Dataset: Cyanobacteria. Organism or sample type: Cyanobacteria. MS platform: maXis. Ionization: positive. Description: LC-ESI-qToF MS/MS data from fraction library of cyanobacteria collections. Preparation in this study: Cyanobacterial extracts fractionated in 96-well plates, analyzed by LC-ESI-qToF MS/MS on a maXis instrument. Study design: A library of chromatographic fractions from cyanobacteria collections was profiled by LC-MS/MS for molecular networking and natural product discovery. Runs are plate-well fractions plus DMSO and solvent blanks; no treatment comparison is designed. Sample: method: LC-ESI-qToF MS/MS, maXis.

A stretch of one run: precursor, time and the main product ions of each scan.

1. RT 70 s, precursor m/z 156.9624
116.0046 100
106.9988 79
146.0057 60
97.9943 58
137.0013 41
125.0088 25
115.9682 16
117.0023 16
118.0011 15
133.9799 12
142.9845 12
139.0070 10
97.9568 9
108.9932 9
138.0489 9
107.9983 8
114.9850 8
132.9911 8

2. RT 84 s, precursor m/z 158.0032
116.0038 100
106.9988 46
97.9926 28
146.0061 25
137.0015 23
125.0073 19
141.9586 16
137.9964 11
133.9774 10
115.9669 9
142.9856 9
116.9748 8
147.0021 8
101.0040 7
136.9543 7
98.9908 7
97.9687 6
124.9748 6

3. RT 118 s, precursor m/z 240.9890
162.9725 100
180.9836 29
154.0479 10
212.1577 9
199.1721 9
172.0498 8
194.9532 8
239.1621 8
182.9736 7
228.9031 7
115.0191 7
181.9791 7
221.0180 7
202.8943 7
163.9754 6
165.0988 6
179.9627 6
216.9681 6

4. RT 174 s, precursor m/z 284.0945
284.0915 100
192.0981 14
193.0958 12
169.0296 11
210.0497 9
104.0775 9
219.0989 8
181.0353 8
185.0989 8
206.0564 8
240.0525 8
282.2560 8
126.1296 8
166.0695 8
223.1952 8
233.1223 8
231.0417 7
144.1028 7

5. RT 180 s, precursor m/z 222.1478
222.1458 100
143.9930 14
178.0830 12
162.9789 12
185.0800 11
200.0954 11
197.9771 10
138.9648 10
198.0727 10
174.9126 9
142.9821 8
151.0440 8
207.1737 8
198.9617 8
162.9362 8
177.9794 8
207.1349 8
179.9631 8

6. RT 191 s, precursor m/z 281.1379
281.1345 100
279.1950 12
174.9072 10
269.0554 9
162.9737 9
203.0872 9
193.0847 9
262.1400 9
221.1186 8
127.0746 8
164.0698 8
251.2633 8
144.0072 8
259.0652 8
236.0970 7
185.1422 7
206.1306 7
203.1070 7

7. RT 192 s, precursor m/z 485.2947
470.2881 100
466.3224 52
430.2990 44
412.2821 36
398.1283 35
413.2650 35
350.8837 34
384.1276 34
244.0998 33
407.7126 32
453.1224 31
123.0019 30
191.1233 29
160.1168 29
225.0814 29
395.2860 29
408.1226 28
485.2912 28

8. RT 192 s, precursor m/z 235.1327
235.1287 100
143.9714 15
170.0112 15
163.0566 14
213.0806 13
201.0684 13
158.1083 12
212.0765 12
147.1024 12
162.9728 11
189.0488 11
119.0845 11
188.0430 11
229.0786 11
135.1203 11
139.0210 11
196.9173 11
199.9481 11

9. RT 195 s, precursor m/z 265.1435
265.1403 100
263.1266 34
235.0949 10
152.9530 6
217.9689 6
232.0713 6
110.0367 6
230.1046 6
184.0361 6
145.0984 6
179.1015 6
149.0909 5
182.0301 5
218.9986 5
180.9548 5
202.0249 5
50.0488 5
97.0665 5

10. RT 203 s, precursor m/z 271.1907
271.1874 100
251.1978 23
212.0999 9
113.0617 7
163.0771 7
123.1167 7
181.1585 7
127.1083 7
233.1977 7
120.0836 7
207.1808 6
249.0976 6
254.2125 6
244.0595 6
235.1958 6
237.9295 6
174.9849 5

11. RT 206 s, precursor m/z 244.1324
203.1040 100
204.1037 28
180.9870 12
227.0504 10
127.1060 8
222.1230 8
162.9728 8
220.9824 7
198.0742 7
234.1136 7
192.0606 7
205.1099 7
147.1000 6
185.0474 6
204.9350 6
125.9619 6
143.0820 6
198.9840 6

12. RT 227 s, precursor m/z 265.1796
263.1225 100
152.0714 92
263.1609 59
180.9469 51
237.0795 48
254.1296 47
244.9274 45
247.1682 45
187.0914 40
252.1441 39
225.1110 38
207.0916 37
213.0397 36
224.1475 36
187.1515 35
219.1752 34
229.1183 34
248.1682 34

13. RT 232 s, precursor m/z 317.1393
240.9854 100
162.9727 93
315.2343 93
197.9912 65
207.0946 65
297.1741 65
137.0637 64
140.1450 63
289.9278 63
97.0626 59
199.1271 58
245.1285 55
307.8882 55
242.1662 54
257.1017 54
259.1355 53
294.3058 53
315.1964 53

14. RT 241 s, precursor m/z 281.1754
207.0984 100
281.1723 41
121.0613 24
208.1000 8
263.1602 8
235.1294 6
279.1917 4
166.0951 4

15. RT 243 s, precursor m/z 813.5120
297.1370 100
555.3186 76
211.0617 71
229.0742 67
279.1281 45
451.2340 43
556.3243 38
315.1461 36
247.0847 30
383.1716 26
298.1320 19
197.0430 14
199.0629 13
230.0761 13
275.1169 13
479.2709 12
557.3159 11
280.1277 11

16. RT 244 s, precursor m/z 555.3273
229.0749 100
297.1369 80
211.0629 55
247.0850 55
315.1478 46
279.1255 40
298.1406 17
280.1282 13
212.0668 13
230.0752 12
313.1318 11
199.0618 9
167.0361 9
316.1520 8
295.1277 8
248.0903 8
383.1750 7
181.0510 6

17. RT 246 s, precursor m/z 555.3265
211.0626 100
297.1362 77
229.0734 73
315.1457 68
279.1223 57
247.0845 55
298.1406 18
230.0754 12
313.1273 10
199.0609 10
212.0667 9
316.1546 8
333.1508 8
451.2358 8
197.0473 8
295.1175 7
213.0787 7
261.1115 7

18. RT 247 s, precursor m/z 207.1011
189.1630 100
207.0982 81
190.1683 53
109.0998 53
133.1006 42
105.0687 41
119.0861 27
107.0844 25
163.1454 22
176.0859 22
110.1049 21
154.0480 21
137.0258 21
164.0010 20
199.0711 20
130.0434 19
158.0759 19
169.0633 19

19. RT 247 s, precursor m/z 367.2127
367.2093 100
207.0984 45
333.2032 38
208.1029 17
279.1186 15
221.1130 14
205.1191 14
334.2041 12
220.1059 12
191.0976 11
166.1003 9
130.0081 8
194.0928 8
213.1069 8
181.0862 8
219.1372 8
233.1157 8
145.0122 8

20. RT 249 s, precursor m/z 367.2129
367.2076 100
207.0982 60
333.2040 31
221.1139 25
279.1192 21
208.0984 13
206.0916 8
263.1587 7
292.1886 7
334.2066 6
317.2089 6
275.1225 5
135.0768 5
307.1471 5
350.2614 5
333.1618 4
266.1107 4
315.1967 4

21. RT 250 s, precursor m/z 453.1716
453.1693 100
451.1969 16
229.0729 14
315.1441 10
265.2233 10
297.1298 10
357.8940 9
356.2016 8
211.0662 8
109.0992 8
289.9450 8
279.1276 7
324.8693 7
289.0789 7
316.9045 7
376.1532 7
398.8754 7
312.9838 7

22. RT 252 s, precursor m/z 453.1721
211.0682 100
271.0867 93
241.1609 71
391.1893 71
239.1560 67
343.1903 64
425.8132 64
451.2138 64
309.0805 59
323.8907 59
399.1140 58
267.9108 57
289.0714 57
387.1060 57
175.0047 55
412.8973 55
297.1387 54
324.2275 54

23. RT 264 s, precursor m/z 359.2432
359.2400 100
207.0979 13
281.1636 12
330.3997 10
171.0855 10
282.1734 10
316.7348 9
146.9988 8
279.1950 8
297.1816 8
179.0725 7
252.9101 7
300.8608 7
228.1287 7
250.1386 7
280.1637 7
288.9111 7
306.7653 7

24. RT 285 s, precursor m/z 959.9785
959.9672 100
868.4057 12
277.1467 11
644.6744 11
805.9844 10
914.8474 10
910.8245 10
336.0965 9
411.1441 9
751.1568 9
742.9261 9
744.4459 9
789.7987 8
811.3104 8
916.0518 8
828.4471 8
841.9412 8
855.1019 8

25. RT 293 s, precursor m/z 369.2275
293.2074 100
294.2068 19
327.1786 12
352.3285 11
223.1261 10
309.1310 9
157.8434 9
323.0856 8
308.1543 8
112.9856 8
350.2059 7
350.1687 7
307.1349 7
205.0920 7
296.2217 6
326.1480 6
350.2673 6
281.1506 6

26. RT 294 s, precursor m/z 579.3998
309.1713 100
327.1853 74
291.1625 38
561.3851 29
579.3939 27
292.1673 23
310.1732 13
311.1822 11
345.1946 10
307.1826 8
293.2022 8
499.1716 7
313.1756 7
543.3744 7
439.1533 7
520.4629 6
207.0948 6
346.1931 6

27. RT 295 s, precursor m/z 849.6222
579.3912 100
309.1738 61
580.3950 48
327.1825 45
291.1609 31
328.1877 27
315.1923 19
310.1788 18
292.1658 17
311.1736 13
327.2449 12
561.3901 12
581.3926 11
345.1948 9
626.4006 9
516.1808 9
583.3842 9
579.5063 8

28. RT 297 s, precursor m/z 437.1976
437.1922 100
356.2241 9
355.3831 8
399.1815 8
277.9924 8
387.8581 8
303.1571 7
297.1435 7
302.1945 7
336.2057 7
291.0645 6
357.1187 6
107.0920 6
203.9504 6
328.1852 6
377.1745 6
189.1610 6
296.1900 6

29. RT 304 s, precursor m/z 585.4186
315.1899 100
571.0942 11
355.1916 10
482.1584 10
177.1703 9
191.1370 9
316.1881 9
571.4320 9
411.1356 9
299.1504 9
323.8618 9
336.1800 9
356.2226 9
505.4340 9
311.1342 8
315.1422 8
583.2202 8
455.4894 8

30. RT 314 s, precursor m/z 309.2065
309.2032 100
235.1299 53
121.0601 38
194.1275 29
149.0911 16
209.1138 12
291.1926 12
249.1436 11
139.0344 10
165.0886 9
236.1643 9
307.1472 8
247.2194 7
206.1220 7
263.1673 7
147.0783 7
195.1337 7
223.1334 7

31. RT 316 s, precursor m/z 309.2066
309.2026 100
235.1291 66
194.1263 31
121.0612 27
149.0936 24
291.1900 15
223.1284 10
209.1120 9
264.2043 9
166.0908 7
249.1445 7
148.0841 6
307.2196 6
165.0914 5
236.1330 5
183.1400 5
195.0946 5
257.1050 4

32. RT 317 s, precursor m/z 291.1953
291.1923 100
220.9317 3
185.0258 2
177.0671 2
271.1653 2
275.1093 2
289.1965 2
289.1360 2
263.1238 2
229.0734 2
193.0765 2
160.1300 2
209.1161 2
236.0329 2
188.9066 2
245.1240 2
274.1296 2
200.0777 2

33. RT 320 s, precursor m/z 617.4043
331.1836 100
332.1906 17
215.1004 11
245.1112 11
313.1695 8
231.0932 8
187.0686 7
259.1390 5
279.1083 5
211.0374 5
160.0388 5
270.1961 5
314.1794 5
352.1115 5
242.0860 4
328.2253 4
529.2742 4
103.9801 4

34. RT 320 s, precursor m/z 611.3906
257.1037 100
325.1671 90
239.0943 89
275.1143 59
343.1771 52
307.1557 52
276.1154 28
258.1074 25
326.1706 21
227.0904 19
308.1634 17
240.0958 13
361.1921 12
209.0821 12
439.2411 10
344.1823 10
193.0920 9
229.0732 9

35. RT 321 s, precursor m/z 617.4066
331.1838 100
332.1877 24
245.1105 13
216.1118 8
173.0528 8
313.1725 8
257.1081 8
333.1920 6
309.2068 6
243.0844 5
329.1675 5
261.0955 5
116.9907 5
215.0976 5
259.1130 5
187.0680 4
183.1434 4

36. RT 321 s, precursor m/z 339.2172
235.1272 100
291.1879 53
321.2790 14
339.2122 13
319.2658 11
337.2406 11
257.1017 11
292.2014 9
337.2607 9
337.2686 9
121.0976 8
321.0882 8
337.2335 8
217.1861 7
111.0767 7
109.1007 7
147.1173 7
215.9665 7

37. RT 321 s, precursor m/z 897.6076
611.3806 100
325.1669 49
257.1053 43
307.1566 36
239.0942 34
275.1155 31
612.3834 30
343.1761 28
507.2988 23
439.2359 21
331.1833 11
326.1712 8
258.1092 8
308.1592 8
617.3986 7
613.3873 7
276.1177 6
508.3025 6

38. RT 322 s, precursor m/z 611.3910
257.1043 100
325.1660 76
343.1783 54
275.1156 46
239.0943 45
307.1554 44
344.1814 14
439.2353 12
507.2949 11
227.0934 10
308.1583 10
240.0953 9
326.1709 8
258.1066 8
327.1716 6
341.1600 6
245.1047 6
271.1195 6

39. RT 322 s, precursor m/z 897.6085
611.3804 100
325.1670 62
257.1046 55
239.0936 50
343.1778 31
275.1148 31
307.1562 30
612.3854 30
507.2959 20
331.1836 16
439.2333 15
258.1073 9
326.1693 9
508.3001 8
613.3860 8
240.0975 6
308.1598 6
276.1183 6

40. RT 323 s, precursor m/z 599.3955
309.2023 100
310.2057 90
313.1735 18
311.2056 18
235.1284 11
236.1331 7
314.1762 6
121.0616 6

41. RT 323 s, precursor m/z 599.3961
310.2060 100
309.2024 76
313.1738 24
235.1284 18
311.2074 18
314.1768 8
236.1338 7

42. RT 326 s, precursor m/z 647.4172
331.1830 100
257.1093 58
361.1920 39
313.1714 30
245.1118 21
332.1870 21
362.2036 14
618.4008 10
360.2579 9
315.1895 8
216.1860 7
217.1129 7
108.8498 7
97.8525 7
339.2122 7
173.0564 7
333.1857 7
488.6923 7

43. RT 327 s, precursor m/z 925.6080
639.3806 100
640.3834 35
313.1737 32
331.1840 24
353.1655 19
611.3792 12
257.1086 12
245.1109 12
922.0083 11
332.1858 10
641.3799 9
233.1107 8
314.1788 6
275.1151 5
325.1668 5

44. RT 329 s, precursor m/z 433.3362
433.3304 100
417.3355 11
399.3207 10
147.1157 6
397.3106 6
415.3205 4
398.3075 4
416.3226 3
257.1026 3
202.1519 3
235.1395 3
307.1543 3
330.2395 3
136.1192 3
419.3292 3
279.2312 3
183.1372 2
251.2013 2

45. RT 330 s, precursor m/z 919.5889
639.3798 100
633.3625 89
313.1722 43
331.1848 43
347.1575 40
257.1085 38
353.1667 30
634.3655 20
245.1085 18
529.2780 16
461.2135 13
501.2493 12
261.0805 12
348.1562 10
597.3490 10
615.3526 9
635.3635 9
273.0833 8

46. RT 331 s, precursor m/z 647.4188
331.1828 100
229.0801 52
361.1958 39
313.1737 26
315.1919 23
230.0834 19
332.1886 13
377.1610 12
257.1062 11
239.0972 11
362.2519 9
363.2246 9
131.0061 9
317.1940 9
286.1445 9
360.2432 9
447.2727 9
223.9956 9

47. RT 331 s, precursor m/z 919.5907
639.3799 100
633.3659 77
634.3658 39
347.1528 33
529.2799 30
313.1738 29
331.1830 23
433.1859 18
461.2109 17
501.2433 15
257.1075 14
353.1613 14
615.3453 13
405.1562 12
635.3721 12
502.2516 11
261.0723 10
637.3457 10

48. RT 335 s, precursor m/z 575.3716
291.1920 100
289.1530 22
309.2031 20
292.1954 12
207.0973 5
290.1536 5
310.2057 4

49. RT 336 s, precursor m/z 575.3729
291.1926 100
289.1524 36
309.2031 35
292.1953 15
290.1559 6
207.0976 6
310.2062 6

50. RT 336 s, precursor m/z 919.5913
633.3632 100
639.3814 93
405.1523 60
634.3686 54
313.1737 52
501.2501 49
347.1529 39
331.1830 29
597.3431 29
307.1529 24
245.0523 23
325.1687 20
229.0782 20
635.3687 20
343.1743 18
411.1668 15
349.1603 15
406.2029 14

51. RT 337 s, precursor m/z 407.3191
309.2034 100
407.3166 53
207.0978 40
310.2085 15
325.1718 13
235.1188 13
235.2033 13
389.3000 12
369.2796 12
92.0714 11
277.2095 11
405.2945 11
237.1441 10
275.2017 10
177.1253 9
211.0634 9
98.9760 8
154.0578 8

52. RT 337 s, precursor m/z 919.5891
633.3641 100
639.3808 91
313.1751 42
405.1540 38
501.2465 35
634.3715 29
331.1862 27
347.1613 22
417.1557 22
229.0797 20
789.9895 15
325.1703 15
211.0618 15
349.1672 14
353.1642 14
307.1544 13
406.1567 13
635.3671 13

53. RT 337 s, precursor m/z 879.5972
325.1682 100
313.1736 81
593.3677 78
343.1779 51
307.1593 46
327.2019 40
309.1905 32
479.2635 30
599.3828 29
367.1945 29
575.3653 27
463.2909 26
395.2195 26
232.1199 26
231.1043 25
291.1801 25
331.1900 20
594.3789 19

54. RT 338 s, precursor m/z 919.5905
633.3655 100
639.3817 98
313.1736 46
501.2464 36
347.1586 32
229.0788 26
211.0611 26
405.1532 26
634.3668 25
331.1855 24
353.1691 19
611.3896 19
307.1544 16
637.3400 16
331.1587 14
349.1667 12
365.1581 12
423.2128 12

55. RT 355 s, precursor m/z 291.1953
291.1927 100
289.1500 13
160.1294 5
250.0187 5
231.1021 4
242.1230 4
247.1599 4
251.1371 4
155.1045 4
165.0911 4
203.0673 4
230.9418 4
174.1263 4
217.0531 4
226.9515 4
246.0441 4
91.0487 4
140.9833 4

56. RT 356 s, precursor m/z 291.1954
291.1927 100
239.0951 11
289.1471 8
243.1803 8
187.1708 8
282.7780 8
273.1999 7
250.2171 7
233.0731 7
211.0634 7
199.0635 6
246.1066 6
222.9218 6
241.0342 6
260.0850 6
232.0290 6
252.0970 6
271.1190 6

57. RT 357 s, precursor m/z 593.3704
309.2032 100
207.0976 20
310.2059 17
235.1300 8
257.0967 5
311.2137 5
325.1669 5
551.1033 4

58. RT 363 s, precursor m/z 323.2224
163.1082 100
221.1145 51
305.2039 23
166.0956 11
135.0789 10
289.2140 9
235.1304 9
229.0733 8
207.0969 8
209.1136 8
267.2666 8
321.1636 8
223.1222 8
249.1483 8
181.1156 7
257.2255 7
243.2925 7
247.0790 7

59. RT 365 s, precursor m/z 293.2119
293.2081 100
291.1924 28
159.1188 4
158.9596 3
273.2181 3
221.1427 2
118.9480 2
252.1164 2
226.9500 2
205.1634 2
247.0862 2
289.1361 2
239.0548 2
211.0639 2
223.0351 2
260.9206 2
262.1437 2
95.0866 2

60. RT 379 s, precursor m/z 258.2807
258.2790 100
256.2974 33
235.0923 12
165.1654 9
135.1181 9
139.1197 9
173.0146 9
219.1107 8
229.0747 8
103.0708 8
119.0846 8
143.0392 7
189.1781 7
206.0193 7
179.9614 7
252.9478 7
209.0500 7
238.1967 7
